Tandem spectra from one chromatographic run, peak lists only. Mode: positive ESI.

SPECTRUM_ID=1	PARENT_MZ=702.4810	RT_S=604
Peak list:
685.4740 → 55
685.4486 → 26
602.9859 → 24
359.2797 → 27
271.2341 → 30
228.2093 → 36
228.1996 → 33
227.2014 → 1000
177.1111 → 45
134.0936 → 30
133.0867 → 120
89.0596 → 32

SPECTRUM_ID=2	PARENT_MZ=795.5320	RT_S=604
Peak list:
795.5231 → 1000
780.5187 → 5
715.2910 → 7
714.3079 → 10
713.3465 → 13
713.3186 → 16
447.3250 → 7
162.0802 → 5

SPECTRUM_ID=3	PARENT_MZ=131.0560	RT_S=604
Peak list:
129.0737 → 115
129.0646 → 33
128.0636 → 58
127.0585 → 31
126.9638 → 157
126.9545 → 51
125.9603 → 36
124.9718 → 76
124.9638 → 344
117.0646 → 87
116.0629 → 396
115.9668 → 34
115.0614 → 366
115.0549 → 452
105.0699 → 37
103.0585 → 47
98.9607 → 224
97.9570 → 112
92.0565 → 65
91.0582 → 678
91.0527 → 1000
90.0445 → 37
86.9457 → 84
72.9424 → 64
69.9988 → 36
69.9934 → 81
69.9892 → 34
65.0422 → 64

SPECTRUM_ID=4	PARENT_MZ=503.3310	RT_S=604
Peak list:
486.3516 → 181
485.2534 → 191
463.3211 → 128
463.3039 → 138
457.2580 → 176
444.3528 → 133
443.3500 → 181
436.7580 → 245
422.1540 → 518
422.1355 → 629
421.1749 → 202
421.1506 → 207
421.1317 → 202
381.1379 → 510
381.1159 → 702
380.1248 → 1000
378.2762 → 223
340.2931 → 128
331.1899 → 181
299.1201 → 154
292.1269 → 154
279.1508 → 287
249.1835 → 176
229.0286 → 330
156.0422 → 122
155.0568 → 149
151.0904 → 133
112.9897 → 138

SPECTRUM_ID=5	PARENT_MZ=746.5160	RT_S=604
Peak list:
746.5208 → 250
730.5064 → 74
707.3784 → 29
705.3684 → 29
695.1090 → 27
604.4008 → 28
540.2589 → 43
527.2666 → 41
518.2765 → 29
511.2746 → 24
509.1157 → 63
461.1775 → 35
443.2187 → 27
424.2592 → 21
403.3225 → 26
403.2997 → 32
389.1419 → 21
359.2713 → 41
316.2561 → 32
298.1976 → 53
271.2258 → 27
254.0950 → 23
228.2034 → 149
227.2007 → 1000
177.1131 → 41
140.0567 → 29
133.0905 → 82
117.0946 → 44

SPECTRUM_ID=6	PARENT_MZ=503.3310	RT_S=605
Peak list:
475.3671 → 170
463.3244 → 218
463.2588 → 339
463.1838 → 158
463.1610 → 224
444.2265 → 170
422.3066 → 182
422.1597 → 203
422.1369 → 558
421.1579 → 442
419.3386 → 230
404.2217 → 182
382.1295 → 394
381.1246 → 745
380.1183 → 1000
376.1206 → 151
355.2232 → 164
342.8477 → 182
319.7429 → 200
301.1650 → 212
289.1277 → 551
275.1823 → 151
231.0401 → 188
135.1268 → 182
130.0402 → 151
126.0943 → 158
121.0619 → 158
97.0650 → 176

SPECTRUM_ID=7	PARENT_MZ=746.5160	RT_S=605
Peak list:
746.5234 → 136
730.5038 → 61
729.5079 → 53
687.4082 → 64
665.3641 → 41
655.3984 → 43
629.0715 → 31
615.3439 → 37
555.2888 → 41
545.2364 → 49
545.1231 → 34
536.8253 → 33
528.9766 → 43
491.3518 → 34
458.1721 → 41
443.2141 → 43
423.2694 → 84
359.2808 → 76
325.0724 → 102
323.1519 → 41
273.1139 → 32
271.2306 → 34
228.2120 → 158
228.1994 → 129
227.1998 → 1000
174.1491 → 29
155.1102 → 34
89.0612 → 102

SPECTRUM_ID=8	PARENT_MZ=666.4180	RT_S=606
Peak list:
645.3996 → 29
595.8714 → 22
567.3401 → 22
553.3409 → 54
540.0288 → 29
460.2318 → 29
410.2101 → 43
403.1449 → 31
371.1628 → 66
245.2038 → 26
217.1628 → 26
184.0748 → 1000

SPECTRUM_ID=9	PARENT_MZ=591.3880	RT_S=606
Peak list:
581.2654 → 359
575.2652 → 282
574.4286 → 256
561.7950 → 308
556.2964 → 385
516.0112 → 372
511.3731 → 1000
447.2456 → 398
412.9791 → 321
409.2628 → 295
377.8840 → 295
371.1653 → 282
371.1527 → 269
359.2987 → 449
359.2177 → 244
339.1593 → 269
339.0557 → 308
336.2335 → 321
297.1837 → 667
286.1469 → 256
280.1752 → 346
275.1268 → 398
240.2314 → 256
217.1461 → 256
209.0055 → 269
150.0666 → 256
138.1341 → 654
133.0860 → 256

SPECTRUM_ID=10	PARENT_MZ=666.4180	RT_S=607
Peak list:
648.4642 → 36
648.4129 → 62
647.2409 → 44
631.3941 → 88
630.4283 → 41
574.2455 → 81
570.6589 → 161
567.4567 → 62
565.4362 → 37
537.2599 → 39
521.2297 → 37
498.3904 → 52
456.1366 → 50
443.2382 → 109
432.3155 → 70
414.2973 → 50
385.2744 → 36
372.1639 → 36
323.2629 → 136
319.1515 → 123
302.2518 → 55
285.2424 → 34
251.1688 → 49
201.1227 → 47
185.0776 → 37
185.0688 → 63
184.0799 → 801
184.0699 → 1000

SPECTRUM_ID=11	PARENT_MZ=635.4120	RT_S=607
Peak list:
597.2549 → 738
589.3528 → 881
580.4959 → 572
553.2829 → 976
551.7576 → 595
536.0762 → 928
536.0519 → 809
512.0898 → 500
511.2889 → 762
490.7448 → 833
481.2907 → 547
481.2607 → 643
480.2144 → 524
448.5240 → 524
439.1550 → 500
419.2541 → 857
412.9751 → 976
412.1972 → 500
403.1317 → 524
402.3015 → 667
385.1024 → 547
371.1634 → 1000
363.1488 → 524
306.1826 → 500
306.1683 → 500
247.1125 → 833
187.1030 → 547
130.1027 → 762

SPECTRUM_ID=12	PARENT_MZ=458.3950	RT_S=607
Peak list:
440.4188 → 109
398.3915 → 51
376.3251 → 45
366.1507 → 51
353.1650 → 45
337.2159 → 45
326.3123 → 236
325.3133 → 754
319.1039 → 54
291.1418 → 47
283.2736 → 53
249.1319 → 49
247.1219 → 77
192.1595 → 155
191.0699 → 43
174.1497 → 1000
174.1392 → 152
171.0798 → 69
167.1105 → 47
156.1401 → 248
138.1391 → 101
121.0677 → 47
121.0624 → 53
109.0980 → 41
98.1001 → 199
97.0973 → 43
83.0907 → 54
83.0858 → 43

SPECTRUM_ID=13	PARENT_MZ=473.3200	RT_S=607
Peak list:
433.2556 → 271
432.3049 → 249
409.2125 → 153
403.2648 → 158
398.0857 → 147
393.2115 → 339
391.2108 → 243
391.1871 → 232
390.2025 → 145
368.2062 → 288
351.1925 → 170
351.1728 → 501
351.1607 → 355
350.1926 → 141
350.1747 → 1000
350.1572 → 271
335.3542 → 215
332.1782 → 215
321.2061 → 362
321.1437 → 170
317.1671 → 158
307.1861 → 164
263.1473 → 175
240.7872 → 147
218.1074 → 164
155.0486 → 186
153.0555 → 209
121.0668 → 141

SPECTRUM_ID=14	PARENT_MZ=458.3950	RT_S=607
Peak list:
441.1512 → 130
429.2930 → 78
408.6906 → 61
405.2744 → 124
402.3293 → 150
378.3165 → 121
353.2186 → 59
347.0795 → 74
339.1933 → 50
327.1503 → 52
326.3128 → 150
325.3070 → 417
280.1738 → 57
264.0721 → 61
260.1605 → 57
257.1474 → 160
245.1036 → 119
235.0302 → 50
216.1016 → 48
192.1644 → 56
175.1540 → 158
174.1499 → 1000
156.1494 → 101
156.1381 → 199
114.0925 → 53
109.1017 → 65
99.0864 → 115
98.0962 → 108

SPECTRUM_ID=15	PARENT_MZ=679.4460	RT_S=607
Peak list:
662.3373 → 500
652.2993 → 611
650.0046 → 704
642.0084 → 389
639.1689 → 444
633.3801 → 389
622.8615 → 537
581.3323 → 389
571.1201 → 500
569.5680 → 444
538.3359 → 407
518.4128 → 463
486.2737 → 389
483.4071 → 759
440.3201 → 444
389.7677 → 444
387.2021 → 1000
371.1725 → 722
357.1956 → 370
329.6562 → 426
309.1947 → 704
295.1336 → 444
273.0408 → 370
253.1492 → 389
178.0943 → 685
147.0890 → 1000
114.0922 → 426
100.0872 → 444

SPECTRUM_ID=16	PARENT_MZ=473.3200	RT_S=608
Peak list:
433.3199 → 140
433.2948 → 115
428.2270 → 111
424.2478 → 134
393.1389 → 107
392.3400 → 186
392.2029 → 285
392.1899 → 119
391.1921 → 474
390.9690 → 130
386.3154 → 257
351.1825 → 142
351.1652 → 812
350.1852 → 442
350.1702 → 1000
349.1676 → 387
349.1516 → 115
332.1647 → 119
326.2857 → 150
307.1662 → 154
289.1663 → 119
271.1348 → 123
262.0985 → 138
244.1315 → 217
232.9665 → 213
197.1374 → 194
197.0628 → 209
165.0970 → 146

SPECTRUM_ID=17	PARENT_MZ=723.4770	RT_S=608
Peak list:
723.4873 → 1000
686.3994 → 32
667.3876 → 27
647.3216 → 21
639.3068 → 23
630.1035 → 27
623.2867 → 21
592.7850 → 47
575.1877 → 36
561.1956 → 56
553.8290 → 62
546.2532 → 22
503.1940 → 21
490.7388 → 23
485.2031 → 37
485.1282 → 35
470.7994 → 19
463.2308 → 24
406.0655 → 22
376.1880 → 51
371.1573 → 19
369.1388 → 19
339.1448 → 28
317.1146 → 21
307.0088 → 20
281.2452 → 19
229.0573 → 19
193.0886 → 25

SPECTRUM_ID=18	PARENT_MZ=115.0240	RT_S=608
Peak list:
91.0143 → 259
90.0410 → 165
89.0493 → 373
89.0401 → 1000
86.0224 → 194
73.0102 → 209
63.0218 → 144

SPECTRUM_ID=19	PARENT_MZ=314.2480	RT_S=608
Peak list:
314.2487 → 971
299.2675 → 1000
296.2068 → 286
296.1547 → 371
284.1468 → 314
246.1134 → 357
227.1717 → 271
225.8645 → 286
215.0592 → 257
214.1604 → 286
207.0738 → 329
187.1095 → 343
178.1156 → 286
175.0635 → 343
174.1366 → 257
173.0583 → 257
171.1289 → 286
171.1183 → 371
170.1031 → 257
165.0943 → 486
161.0569 → 314
141.1125 → 257
135.1181 → 343
131.0763 → 357
121.0410 → 386
98.9730 → 471
97.0656 → 286
93.0318 → 371

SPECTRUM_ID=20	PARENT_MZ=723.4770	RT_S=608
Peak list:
723.4835 → 1000
706.5304 → 31
705.4509 → 31
692.8630 → 29
682.3908 → 65
664.8311 → 34
658.3987 → 51
646.3827 → 38
637.2053 → 35
627.4478 → 38
626.2969 → 29
609.1259 → 39
582.3301 → 46
579.8294 → 93
579.2516 → 31
541.4080 → 31
510.0685 → 31
491.2421 → 51
458.1507 → 33
456.3724 → 59
439.1499 → 37
438.1768 → 73
411.0637 → 46
397.0386 → 43
363.2011 → 38
291.2220 → 29
229.0804 → 31
150.9380 → 29

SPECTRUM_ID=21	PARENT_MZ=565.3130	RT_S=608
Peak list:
537.2645 → 560
525.3125 → 600
521.2991 → 520
517.2908 → 440
485.0618 → 480
483.3868 → 480
482.5829 → 860
470.0227 → 480
442.7966 → 440
441.8153 → 500
441.7964 → 500
438.2218 → 600
418.3044 → 480
409.2099 → 560
353.1587 → 540
342.2402 → 560
332.1917 → 460
325.2585 → 720
292.1764 → 580
288.2640 → 500
263.2872 → 680
247.0600 → 860
235.2117 → 580
179.1064 → 440
149.0621 → 1000
139.0675 → 440
97.1039 → 460
89.0614 → 460

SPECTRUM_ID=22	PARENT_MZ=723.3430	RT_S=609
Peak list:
707.4590 → 196
706.4976 → 1000
706.3295 → 382
705.8823 → 176
687.3763 → 216
677.3873 → 176
670.4171 → 186
665.4028 → 176
664.2677 → 196
635.2011 → 235
626.9915 → 314
613.1266 → 186
590.3832 → 176
529.3012 → 186
499.3663 → 186
463.1165 → 186
446.3024 → 284
413.1531 → 206
375.2152 → 196
361.2280 → 176
347.1664 → 176
321.0208 → 343
301.1685 → 206
221.1322 → 176
219.1406 → 274
208.0660 → 176
201.0742 → 176
188.1099 → 206

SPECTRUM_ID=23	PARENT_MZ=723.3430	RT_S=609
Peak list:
723.3526 → 1000
683.1493 → 19
679.3074 → 21
667.7956 → 26
667.4178 → 20
654.2418 → 17
641.3728 → 33
603.2186 → 19
553.2656 → 18
542.2296 → 18
537.2430 → 41
515.2573 → 20
509.8611 → 23
463.7184 → 24
452.2288 → 22
437.2159 → 31
420.3762 → 17
418.0538 → 20
371.1501 → 17
335.2651 → 19
321.2227 → 18
178.1271 → 31
175.1068 → 19
140.0521 → 26
134.0922 → 40
117.9578 → 21
107.0896 → 75
81.0742 → 30

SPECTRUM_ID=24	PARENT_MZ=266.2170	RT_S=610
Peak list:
252.0915 → 161
250.1634 → 150
248.8865 → 156
238.1404 → 140
237.1167 → 172
224.1463 → 392
223.1041 → 145
210.1969 → 220
210.1427 → 140
209.1442 → 322
209.1163 → 270
198.1223 → 166
197.0806 → 322
193.1111 → 193
185.1472 → 166
184.1377 → 172
181.0340 → 177
180.1387 → 134
150.0261 → 193
144.0457 → 145
139.0118 → 285
126.0879 → 150
110.1071 → 204
107.0489 → 204
100.9604 → 188
98.9869 → 1000
95.0812 → 193
93.0244 → 370

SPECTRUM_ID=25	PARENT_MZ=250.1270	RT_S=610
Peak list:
250.1274 → 179
236.1267 → 59
235.1381 → 127
235.1293 → 183
235.0974 → 98
235.0871 → 61
234.1274 → 105
222.1369 → 115
221.1212 → 108
220.1302 → 64
218.1402 → 122
208.1113 → 181
208.0837 → 110
207.1061 → 1000
206.1048 → 140
206.0884 → 67
193.0932 → 112
193.0687 → 61
177.9921 → 68
175.0900 → 64
163.0669 → 100
151.0201 → 115
145.0909 → 59
142.0715 → 76
128.0088 → 59
109.9894 → 54
96.9931 → 64
79.0573 → 61

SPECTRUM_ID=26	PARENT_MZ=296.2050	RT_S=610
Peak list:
281.1869 → 355
279.1992 → 296
278.1896 → 601
256.2686 → 266
253.0277 → 266
239.1389 → 345
225.1554 → 266
219.1078 → 325
213.1302 → 345
212.1516 → 266
212.1390 → 276
211.1425 → 346
202.0557 → 375
199.2256 → 335
169.1116 → 325
157.0692 → 345
140.9170 → 453
137.1418 → 587
107.0952 → 662
107.0865 → 325
95.0839 → 1000
94.0740 → 286
91.0533 → 325
85.0674 → 296
81.0746 → 276
81.0667 → 552
79.0604 → 523
70.0716 → 266

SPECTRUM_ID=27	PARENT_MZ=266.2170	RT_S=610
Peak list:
238.1313 → 280
237.1545 → 137
237.1432 → 199
236.2057 → 135
233.0681 → 188
224.1342 → 571
224.1137 → 350
223.1293 → 296
211.1463 → 140
184.0764 → 135
183.9953 → 135
180.1435 → 178
179.1042 → 452
173.9474 → 156
170.1566 → 178
161.1392 → 140
150.0233 → 151
123.1171 → 140
102.1301 → 172
101.9523 → 129
98.9922 → 636
98.9860 → 1000
98.9810 → 297
95.0862 → 393
85.0307 → 199
84.9635 → 167
81.0727 → 585
81.0669 → 205

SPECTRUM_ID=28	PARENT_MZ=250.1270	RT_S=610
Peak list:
248.1448 → 104
237.0847 → 118
235.1427 → 323
235.1333 → 200
235.0698 → 167
235.0546 → 322
223.1322 → 91
221.1241 → 166
221.1152 → 109
220.1228 → 150
220.1047 → 91
208.1245 → 309
208.1122 → 708
207.1128 → 948
207.1044 → 1000
206.1045 → 100
205.0949 → 86
194.0933 → 232
151.0058 → 227
149.0393 → 291
127.0211 → 95
115.0257 → 86
109.1091 → 177
107.0921 → 141
107.0536 → 127
105.0673 → 86
96.0458 → 127
71.0007 → 91

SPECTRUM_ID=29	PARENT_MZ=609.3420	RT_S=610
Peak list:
605.3082 → 539
582.3495 → 374
569.3343 → 838
569.0735 → 374
562.8727 → 389
546.3970 → 404
535.2563 → 659
528.8376 → 479
509.2104 → 419
483.3263 → 389
472.1844 → 389
469.2771 → 1000
465.2740 → 359
465.2305 → 958
461.8375 → 614
441.2566 → 494
439.2903 → 374
434.9881 → 359
423.2224 → 479
419.2149 → 389
362.2012 → 374
355.2545 → 434
306.2048 → 494
297.1546 → 449
262.0805 → 778
219.1757 → 808
159.1147 → 374
140.0746 → 359

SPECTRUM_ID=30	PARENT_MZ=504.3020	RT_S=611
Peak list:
504.3084 → 1000
472.2406 → 88
465.3398 → 113
451.2026 → 85
446.3236 → 116
443.3257 → 127
443.1324 → 141
431.2839 → 116
424.1369 → 155
423.1193 → 363
422.1544 → 157
422.1342 → 107
383.1182 → 387
381.1250 → 148
381.1065 → 120
363.3212 → 88
349.1924 → 95
340.3045 → 102
337.0847 → 116
330.8605 → 148
328.7935 → 92
315.1885 → 99
277.1458 → 180
275.1264 → 85
262.2202 → 81
229.0457 → 106
207.1370 → 88
180.0911 → 77

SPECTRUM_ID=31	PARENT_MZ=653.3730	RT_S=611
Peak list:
647.8546 → 275
641.3657 → 206
636.4409 → 225
632.9468 → 618
605.8176 → 333
542.3682 → 304
541.1540 → 216
533.3734 → 578
470.3655 → 245
470.1080 → 343
457.7307 → 216
398.1268 → 225
396.1711 → 294
383.2576 → 206
376.3340 → 1000
355.0714 → 245
349.0985 → 196
343.0153 → 196
338.1490 → 206
334.1363 → 461
306.9177 → 235
306.2597 → 569
301.2182 → 490
297.0602 → 245
235.1755 → 471
210.0848 → 225
151.0860 → 216
141.0550 → 206

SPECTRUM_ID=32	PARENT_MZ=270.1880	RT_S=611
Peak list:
255.2001 → 457
255.1187 → 314
255.0989 → 357
242.1947 → 414
240.1017 → 571
230.1606 → 714
230.1361 → 529
229.0943 → 314
227.1707 → 414
217.9048 → 800
184.8838 → 300
180.0452 → 343
172.1408 → 329
172.0834 → 400
171.1046 → 1000
171.0933 → 286
170.1038 → 400
169.0646 → 314
161.1362 → 614
161.1046 → 300
158.9722 → 286
156.0794 → 471
133.9697 → 314
114.9893 → 357
109.0577 → 286
105.0789 → 471
97.1042 → 314
70.0800 → 643

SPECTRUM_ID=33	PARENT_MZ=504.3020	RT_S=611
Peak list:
477.9353 → 265
468.2994 → 339
464.2883 → 445
464.2057 → 657
463.2011 → 413
446.2602 → 371
424.8137 → 551
424.1491 → 932
422.7426 → 360
422.1189 → 275
403.9261 → 360
401.2100 → 350
383.1244 → 970
383.1108 → 1000
381.1103 → 604
368.1757 → 254
365.1993 → 456
349.1374 → 456
344.1824 → 254
317.1580 → 265
304.2387 → 254
283.1391 → 297
257.2028 → 307
165.1750 → 668
143.0838 → 275
141.0546 → 297
135.0806 → 265
107.0777 → 530

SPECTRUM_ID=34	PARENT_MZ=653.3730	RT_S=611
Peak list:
636.2527 → 377
617.3758 → 594
612.3237 → 348
608.2690 → 609
607.3349 → 319
600.4557 → 1000
590.0106 → 377
589.3320 → 551
586.2960 → 464
573.8168 → 478
565.3571 → 420
560.6310 → 319
553.0096 → 623
550.1216 → 522
548.2889 → 420
523.2028 → 420
486.0031 → 391
485.2198 → 449
459.1826 → 304
437.9095 → 435
375.2014 → 333
371.1718 → 522
367.2634 → 304
345.1487 → 449
339.2750 → 377
289.1563 → 580
283.1887 → 507
205.1251 → 594

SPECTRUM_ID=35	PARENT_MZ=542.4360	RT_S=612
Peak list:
525.4838 → 152
525.4472 → 404
524.4669 → 325
524.4428 → 1000
507.3224 → 123
502.3407 → 79
482.3449 → 87
473.3007 → 101
466.2875 → 94
461.1729 → 79
442.3855 → 94
425.1294 → 144
422.2611 → 98
419.3163 → 101
410.7399 → 108
388.3143 → 98
371.1576 → 79
369.2010 → 112
351.1674 → 163
343.2105 → 94
317.2136 → 79
311.0933 → 177
239.0891 → 98
230.1175 → 126
153.0894 → 79
135.1155 → 94
133.0865 → 119
131.0877 → 87

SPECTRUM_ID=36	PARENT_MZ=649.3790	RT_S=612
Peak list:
633.3615 → 702
557.2392 → 351
549.0304 → 368
548.1044 → 1000
535.7784 → 421
521.2242 → 421
516.3365 → 368
513.6259 → 895
447.1539 → 526
438.9106 → 404
430.1333 → 456
426.1199 → 684
393.4279 → 386
380.1583 → 368
371.1876 → 351
364.3894 → 614
364.2277 → 351
360.1758 → 632
352.9948 → 351
337.2253 → 368
280.9886 → 386
273.2241 → 421
263.9272 → 614
253.1428 → 789
243.1385 → 351
207.0618 → 368
123.0900 → 526
111.0693 → 351

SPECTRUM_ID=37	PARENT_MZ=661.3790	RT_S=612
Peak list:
661.3763 → 1000
621.3558 → 99
621.1227 → 110
620.1971 → 103
599.4638 → 103
581.0101 → 168
550.3172 → 114
535.0829 → 80
521.4012 → 171
520.3628 → 76
497.3443 → 84
453.2866 → 76
434.1826 → 141
431.6888 → 114
424.1868 → 80
410.2691 → 72
399.2145 → 107
371.1389 → 110
352.2486 → 72
320.1864 → 133
317.8043 → 80
317.2452 → 72
291.2318 → 103
289.1466 → 141
247.2009 → 91
198.1460 → 80
153.0493 → 72
131.0744 → 103

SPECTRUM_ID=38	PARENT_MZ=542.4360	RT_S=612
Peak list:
524.4463 → 1000
524.4249 → 198
502.1915 → 124
484.2468 → 135
463.2946 → 129
461.1916 → 118
451.3067 → 151
443.8050 → 199
441.3369 → 140
441.2311 → 145
438.8236 → 210
438.3100 → 129
431.3672 → 129
430.9237 → 140
424.1939 → 135
423.2777 → 258
414.3795 → 145
398.8278 → 151
397.1647 → 199
379.1679 → 124
373.1695 → 135
372.9948 → 210
368.1803 → 124
355.2299 → 129
355.0827 → 156
323.2820 → 124
312.0992 → 151
287.0658 → 248

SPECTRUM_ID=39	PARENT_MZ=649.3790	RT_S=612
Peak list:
632.3815 → 500
625.8370 → 1000
590.2250 → 462
569.2557 → 500
562.6641 → 692
547.3394 → 404
540.3542 → 404
525.3015 → 673
509.4692 → 750
486.3640 → 500
486.3446 → 596
485.3966 → 904
463.2547 → 481
430.4249 → 423
427.1417 → 404
422.1357 → 442
377.1209 → 750
371.1659 → 404
322.3475 → 462
321.2426 → 692
261.1185 → 538
252.1623 → 538
221.1381 → 596
211.1337 → 404
201.0974 → 442
161.1369 → 962
155.0771 → 462
139.0257 → 462

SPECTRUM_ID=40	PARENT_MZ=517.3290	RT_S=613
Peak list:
500.3576 → 55
500.3376 → 227
499.3431 → 1000
476.2736 → 30
466.2887 → 24
458.3709 → 39
457.3203 → 46
436.1839 → 33
435.1213 → 33
430.3422 → 30
393.9665 → 36
355.0779 → 23
354.3092 → 24
341.2855 → 36
337.3571 → 50
336.3016 → 25
313.9408 → 27
299.0554 → 27
266.1212 → 34
255.9896 → 24
249.1868 → 23
239.0909 → 39
223.1426 → 27
216.1065 → 39
193.0148 → 23
132.1659 → 43
109.0518 → 45
99.0478 → 43

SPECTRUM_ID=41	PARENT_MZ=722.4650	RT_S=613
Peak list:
704.3241 → 351
683.3123 → 460
679.4411 → 351
677.3980 → 365
670.3948 → 770
651.1830 → 473
643.3279 → 554
627.4096 → 595
579.1898 → 662
519.2701 → 770
498.9827 → 541
459.3546 → 743
439.2249 → 473
406.2733 → 527
397.9961 → 770
390.1246 → 513
364.7794 → 405
309.1887 → 730
292.0893 → 500
279.1223 → 432
255.1715 → 757
190.0115 → 1000
177.1209 → 392
133.0940 → 365
133.0867 → 1000
127.1424 → 405
125.0961 → 365
89.0624 → 1000

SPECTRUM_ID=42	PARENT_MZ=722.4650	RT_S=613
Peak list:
705.5098 → 508
705.4767 → 1000
687.1843 → 188
685.3477 → 312
683.9786 → 274
683.4058 → 281
670.7441 → 227
623.3018 → 242
582.4188 → 195
575.0198 → 258
571.1160 → 188
564.6891 → 211
483.1819 → 180
421.2005 → 250
383.0119 → 305
372.1612 → 188
363.2556 → 476
337.9482 → 180
337.1919 → 172
335.2607 → 281
317.2490 → 180
309.2001 → 289
266.1743 → 227
221.1437 → 219
211.1446 → 234
209.1218 → 211
177.1100 → 172
133.0885 → 210

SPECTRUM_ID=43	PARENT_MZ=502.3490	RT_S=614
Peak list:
486.3465 → 99
462.2885 → 79
449.3078 → 91
442.2276 → 113
421.3300 → 286
421.2124 → 79
421.1415 → 115
420.1374 → 94
380.1182 → 101
365.1402 → 77
360.2173 → 113
335.2552 → 103
291.2351 → 339
273.2270 → 142
247.2256 → 127
247.2079 → 387
230.1308 → 123
218.1583 → 159
209.1125 → 231
192.1201 → 123
189.1007 → 115
177.1089 → 139
177.0956 → 125
165.0963 → 122
133.0873 → 1000
91.0553 → 84
89.0674 → 106
89.0592 → 279

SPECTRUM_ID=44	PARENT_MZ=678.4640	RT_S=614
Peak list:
662.4698 → 142
661.5064 → 245
661.4613 → 375
622.3095 → 110
561.1946 → 117
547.3987 → 92
545.2695 → 92
529.3746 → 167
491.7952 → 135
399.2396 → 99
352.1253 → 92
299.1892 → 209
292.2419 → 99
291.2363 → 129
291.2290 → 302
265.1703 → 121
247.2165 → 326
247.2070 → 326
221.1356 → 255
220.8003 → 124
207.1498 → 340
189.0860 → 106
177.1213 → 104
165.0937 → 92
147.1099 → 117
147.0835 → 117
141.0740 → 113
133.0872 → 1000

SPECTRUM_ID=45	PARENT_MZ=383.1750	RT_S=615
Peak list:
366.2822 → 287
343.2040 → 1000
343.1806 → 380
341.1933 → 253
336.3714 → 287
327.1449 → 506
326.1124 → 276
323.3360 → 264
298.1916 → 287
291.6798 → 380
289.2054 → 552
271.0870 → 391
267.1101 → 264
236.1028 → 494
230.0959 → 380
223.1524 → 264
221.1848 → 230
219.9442 → 287
218.1087 → 230
217.1242 → 322
197.0269 → 380
195.1188 → 264
180.8978 → 241
149.1372 → 276
122.0396 → 241
122.0301 → 345
93.0372 → 448
69.0476 → 380

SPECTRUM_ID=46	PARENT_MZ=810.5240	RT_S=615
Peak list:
810.5305 → 1000
805.1216 → 277
794.5227 → 198
776.5324 → 238
775.5577 → 772
769.4118 → 198
752.9291 → 258
738.4789 → 297
735.3148 → 327
721.3046 → 248
714.9885 → 228
674.1622 → 198
663.4250 → 198
626.3550 → 267
519.3948 → 258
398.2459 → 228
396.1876 → 198
353.2330 → 228
340.7832 → 258
330.2685 → 248
250.2138 → 218
212.0639 → 337
177.1194 → 693
161.1352 → 258
161.1165 → 267
133.0884 → 515
131.0740 → 624
85.1063 → 297

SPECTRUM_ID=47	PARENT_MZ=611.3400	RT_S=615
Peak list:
570.1491 → 320
567.3256 → 1000
528.2623 → 253
525.0562 → 267
523.4766 → 267
483.0916 → 400
467.2173 → 320
466.2183 → 533
461.3964 → 373
452.2269 → 253
424.2841 → 387
401.1761 → 280
395.2139 → 253
333.2148 → 307
329.1925 → 360
329.0600 → 240
328.1526 → 240
323.2315 → 413
319.2180 → 240
302.2351 → 333
265.1507 → 280
225.1597 → 280
213.1666 → 547
200.0681 → 240
193.1605 → 267
121.1012 → 253
121.0694 → 560
102.0947 → 240

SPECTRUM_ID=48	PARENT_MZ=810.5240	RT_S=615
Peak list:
810.5128 → 456
794.5756 → 587
793.5215 → 848
739.5662 → 609
709.2888 → 500
687.3809 → 674
673.3621 → 913
673.3224 → 456
668.8201 → 435
661.4285 → 456
626.3075 → 1000
591.0604 → 521
587.3533 → 565
586.1060 → 435
512.2334 → 435
500.2361 → 587
493.2351 → 456
484.1314 → 804
416.2621 → 500
389.1624 → 782
381.1651 → 435
291.2209 → 935
265.1634 → 891
201.1137 → 521
133.0921 → 587
133.0842 → 456
112.1130 → 521
89.0595 → 630

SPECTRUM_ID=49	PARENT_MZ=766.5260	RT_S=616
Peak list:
766.5260 → 1000
749.5042 → 259
651.3333 → 139
617.4315 → 71
512.3680 → 49
485.3534 → 53
476.7284 → 165
466.4123 → 63
408.4333 → 63
371.1695 → 91
307.1859 → 63
292.2709 → 70
291.2339 → 66
289.2512 → 58
265.1523 → 49
247.2100 → 167
235.1423 → 97
221.1450 → 88
209.1184 → 92
178.1246 → 65
177.1200 → 80
177.1103 → 94
171.1158 → 65
134.1025 → 73
133.0865 → 243
133.0793 → 79
131.0727 → 60
89.0630 → 79

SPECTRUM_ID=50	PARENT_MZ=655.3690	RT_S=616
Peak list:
629.2718 → 194
615.3279 → 214
597.8281 → 204
591.2937 → 235
582.6611 → 316
579.7638 → 275
575.3280 → 204
534.0566 → 225
493.0060 → 204
456.3525 → 337
436.2185 → 245
426.3822 → 326
417.1340 → 286
389.2829 → 214
387.1454 → 1000
386.2544 → 255
371.1469 → 255
331.2135 → 551
327.1355 → 204
288.1599 → 235
283.1003 → 204
257.1147 → 214
246.0995 → 194
214.0694 → 194
133.0874 → 194
112.1156 → 204
108.0565 → 449
90.0645 → 235

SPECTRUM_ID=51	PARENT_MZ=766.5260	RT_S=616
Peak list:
766.5248 → 1000
751.5446 → 141
751.4971 → 96
750.5106 → 566
749.5389 → 117
749.5036 → 929
726.4697 → 162
653.0911 → 113
599.3914 → 96
540.1924 → 99
511.3944 → 113
495.1416 → 183
393.2395 → 87
320.2557 → 107
318.2547 → 110
291.2341 → 449
271.1600 → 102
255.1747 → 131
221.1476 → 168
175.0943 → 110
167.1073 → 162
165.0900 → 81
133.0946 → 560
133.0826 → 229
131.0698 → 261
91.0736 → 78
89.0580 → 168
71.0834 → 157

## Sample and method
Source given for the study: cover crops
Preparation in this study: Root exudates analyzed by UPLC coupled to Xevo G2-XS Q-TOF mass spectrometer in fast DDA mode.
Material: root exudate
Title: CoverCrop RootExudates LCMS/MS DDA
